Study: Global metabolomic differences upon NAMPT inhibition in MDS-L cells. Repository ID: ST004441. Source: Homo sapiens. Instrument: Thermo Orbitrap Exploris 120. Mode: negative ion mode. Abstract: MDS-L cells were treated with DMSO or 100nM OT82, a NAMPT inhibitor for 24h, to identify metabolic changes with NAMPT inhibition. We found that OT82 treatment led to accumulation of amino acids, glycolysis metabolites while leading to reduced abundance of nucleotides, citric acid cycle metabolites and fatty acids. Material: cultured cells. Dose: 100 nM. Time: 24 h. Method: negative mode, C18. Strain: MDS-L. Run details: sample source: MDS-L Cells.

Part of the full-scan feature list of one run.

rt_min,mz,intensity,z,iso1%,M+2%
2.19,413.231,7.9e4,-,-,-
2.19,156.991,7.1e4,-,-,-
2.19,450.271,6.9e4,-,-,-
2.19,301.130,5.1e4,-,-,-
2.19,412.171,3.1e5,-,-,-
2.19,155.071,9.5e4,-,-,-
2.19,470.287,9.3e4,-,-,-
2.19,289.087,9.3e4,-,-,-
2.19,225.796,8.6e4,-,-,-
2.19,157.087,7.9e4,-,-,-
2.20,349.215,7.9e4,-,-,-
2.20,368.163,5.2e4,-,-,-
2.20,343.267,2.5e5,1,17,-
2.20,392.317,1.6e5,-,-,-
2.20,653.358,1.1e5,-,-,-
2.20,155.866,1.0e5,-,-,-
2.20,474.388,1.0e5,-,-,-
2.20,309.207,9.5e4,-,-,-
2.20,531.248,7.5e4,-,-,-
2.20,392.291,6.9e4,-,-,-
2.20,229.108,6.7e4,-,-,-
2.20,327.254,4.4e4,-,-,-
2.21,403.325,3.8e5,-,-,-
2.21,339.236,2.9e5,-,-,-
2.21,865.503,2.7e5,1,64,-
2.21,579.357,2.5e5,-,-,-
2.21,405.304,1.9e5,-,-,-
2.21,316.908,1.7e5,-,-,-
2.21,611.402,1.5e5,-,-,-
2.21,617.482,1.4e5,-,-,-
2.21,521.397,1.2e5,-,-,-
2.21,368.219,1.2e5,-,-,-
2.21,253.145,1.1e5,-,-,-
2.21,580.339,8.5e4,-,-,-
2.21,404.255,8.1e4,-,-,-
2.21,418.271,5.6e4,-,-,-
2.21,435.261,4.7e4,-,-,-
2.21,430.871,3.9e5,-,-,-
2.21,311.223,3.6e5,-,-,-
2.21,426.877,3.3e5,-,-,-
2.21,269.212,2.9e5,-,-,-
2.21,474.879,2.6e5,-,-,-
2.21,432.868,2.4e5,-,-,-
2.21,318.905,2.2e5,-,-,-
2.21,476.876,1.8e5,-,-,-
2.21,241.217,1.1e5,-,-,-
2.21,466.847,9.3e4,-,-,-
2.21,165.041,8.4e4,-,-,-
2.21,119.035,5.7e4,-,-,-
2.21,122.024,4.8e4,-,-,-
2.22,83.050,3.5e5,-,-,-
2.22,412.173,2.2e5,-,-,-
2.22,521.387,1.6e5,-,-,-
2.22,478.873,8.0e4,-,-,-
2.22,363.185,6.9e4,-,-,-
2.22,148.907,5.8e4,-,-,-
2.22,351.230,2.8e5,-,-,-
2.22,422.150,9.4e4,-,-,-
2.22,395.239,6.7e4,-,-,-
2.23,731.568,3.7e5,-,-,-
2.23,537.341,3.2e5,-,-,-
2.23,145.051,2.9e5,-,-,-
2.23,91.022,2.8e5,-,-,-
2.23,293.153,2.6e5,-,-,-
2.23,419.283,1.9e5,-,-,-
2.23,153.869,1.4e5,-,-,-
2.23,438.253,1.1e5,-,-,-
2.23,615.503,1.1e5,-,-,-
2.23,381.260,1.0e5,-,-,-
2.23,393.374,9.9e4,-,-,-
2.23,161.936,5.9e4,-,-,-
2.23,215.051,4.9e4,-,-,-
2.23,135.043,4.9e4,-,-,-
2.23,623.347,3.7e5,1,37,-
2.23,641.358,2.8e5,1,41,-
2.23,136.863,1.8e5,-,-,-
2.23,342.153,1.4e5,-,-,-
2.23,397.093,1.4e5,-,-,-
2.23,317.131,1.3e5,-,-,-
2.23,513.434,1.1e5,-,-,-
2.23,590.471,1.1e5,-,-,-
2.23,399.252,1.1e5,-,-,-
2.23,173.082,8.0e4,-,-,-
2.23,317.197,6.3e4,-,-,-
2.23,347.262,5.5e4,-,-,-
2.23,144.923,5.1e4,-,-,-
2.24,349.055,1.1e5,-,-,-
2.24,131.035,9.8e4,-,-,-
2.24,750.544,9.3e4,-,-,-
2.24,169.834,8.7e4,-,-,-
2.24,472.266,8.4e4,-,-,-
2.24,226.153,7.8e4,-,-,-
2.24,481.115,7.4e4,-,-,-
2.24,741.527,7.3e4,-,-,-
2.24,788.544,5.5e4,-,-,-
2.24,401.141,1.8e5,-,-,-
2.24,841.502,1.4e5,1,63,-
2.24,281.249,1.3e5,-,-,-
2.24,308.198,9.4e4,-,-,-
2.24,712.987,9.3e4,-,-,-
2.24,910.454,8.4e4,-,-,-
2.24,155.874,2.0e5,-,-,-
2.24,861.550,1.8e5,-,-,-
2.24,586.992,1.7e5,-,-,-
2.24,761.517,1.6e5,-,-,-
2.24,387.294,1.4e5,-,-,-
2.24,405.286,1.1e5,-,-,-
2.24,792.532,1.0e5,-,-,-
2.24,597.021,1.0e5,-,-,-
2.24,686.468,8.7e4,-,-,-
2.24,914.584,8.5e4,-,-,-
2.24,73.030,5.7e4,-,-,-
2.25,808.512,8.8e4,-,-,-
2.25,94.925,8.0e4,-,-,-
2.25,417.172,7.4e4,-,-,-
2.25,311.981,4.7e4,-,-,-
2.25,477.344,3.6e5,1,30,-
2.25,712.484,1.3e5,-,-,-
2.25,581.372,1.1e5,-,-,-
2.25,128.960,7.2e4,-,-,-
2.25,267.197,6.9e4,-,-,-
2.25,545.264,6.5e4,-,-,-
2.25,725.493,6.0e4,-,-,-
2.25,331.140,5.9e4,-,-,-
2.25,787.532,5.9e4,-,-,-
2.25,849.549,5.4e4,-,-,-
2.25,859.534,5.0e4,-,-,-
2.26,867.518,2.4e5,-,-,-
2.26,114.936,1.9e5,-,-,-
2.26,579.412,1.2e5,-,-,-
2.26,189.040,1.0e5,-,-,-
2.26,565.245,8.7e4,-,-,-
2.26,551.362,7.9e4,-,-,-
2.26,449.150,7.5e4,-,-,-
2.26,782.497,7.0e4,-,-,-
2.26,155.071,6.1e4,-,-,-
2.26,913.580,1.4e5,-,-,-
2.26,862.555,1.1e5,-,-,-
2.26,429.244,1.1e5,-,-,-
2.26,723.516,7.7e4,-,-,-
2.27,426.188,2.2e5,-,-,-
2.27,342.173,2.2e5,-,-,-
2.27,711.479,2.0e5,2,73,-
2.27,418.344,1.6e5,-,-,-
2.27,685.463,1.4e5,2,63,-
2.27,379.244,1.4e5,-,-,-
2.27,501.111,1.2e5,-,-,-
2.27,234.976,7.4e4,-,-,-
2.27,98.025,7.3e4,-,-,-
2.27,515.281,6.7e4,-,-,-
2.27,307.205,6.3e4,-,-,-
2.27,75.009,6.2e4,-,-,-
2.27,325.257,6.0e4,-,-,-
2.27,473.385,2.9e5,-,-,-
2.27,397.254,2.7e5,1,27,-
2.27,433.167,9.3e4,-,-,-
2.27,441.253,8.9e4,-,-,-
2.27,592.364,8.2e4,-,-,-
2.27,433.335,7.7e4,-,-,-
2.27,598.370,6.4e4,-,-,-
2.27,377.273,5.9e4,-,-,-
2.28,698.471,1.5e5,2,86,-
2.28,325.079,9.5e4,-,-,-
2.28,217.108,5.5e4,-,-,-
2.28,327.254,3.2e5,-,-,-
2.28,345.168,1.1e5,-,-,-
2.28,581.873,9.5e4,-,-,-
2.28,317.161,5.9e4,-,-,-
2.28,368.266,3.3e5,-,-,-
2.28,166.994,2.1e5,-,-,-
2.28,214.859,1.6e5,-,-,-
2.28,563.248,1.3e5,-,-,-
2.28,521.219,1.1e5,-,-,-
2.28,481.302,7.7e4,-,-,-
2.28,590.268,7.0e4,-,-,-
2.28,513.238,6.6e4,-,-,-
2.28,227.015,5.2e4,-,-,-
2.28,523.206,5.1e4,-,-,-
2.28,261.098,4.3e4,-,-,-
2.29,409.245,6.7e4,-,-,-
2.29,115.004,6.5e4,-,-,-
2.29,779.517,5.5e4,-,-,-
2.29,102.957,9.4e4,-,-,-
2.29,843.517,7.6e4,-,-,-
2.29,185.045,5.2e4,-,-,-
2.29,288.778,3.9e4,-,-,-
2.30,348.203,2.5e5,-,-,-
2.30,96.970,1.9e5,-,-,-
2.30,369.259,8.5e4,-,-,-
2.30,174.049,7.5e4,-,-,-
2.30,304.054,5.4e4,-,-,-
2.30,279.164,4.9e4,-,-,-
2.30,539.326,4.7e4,-,-,-
2.30,125.899,2.6e5,-,-,-
2.30,116.972,1.3e5,-,-,-
2.31,221.155,3.1e5,-,-,-
2.31,603.179,7.9e4,-,-,-
2.31,204.973,7.5e4,-,-,-
2.31,135.945,6.7e4,-,-,-
2.31,199.098,6.0e4,-,-,-
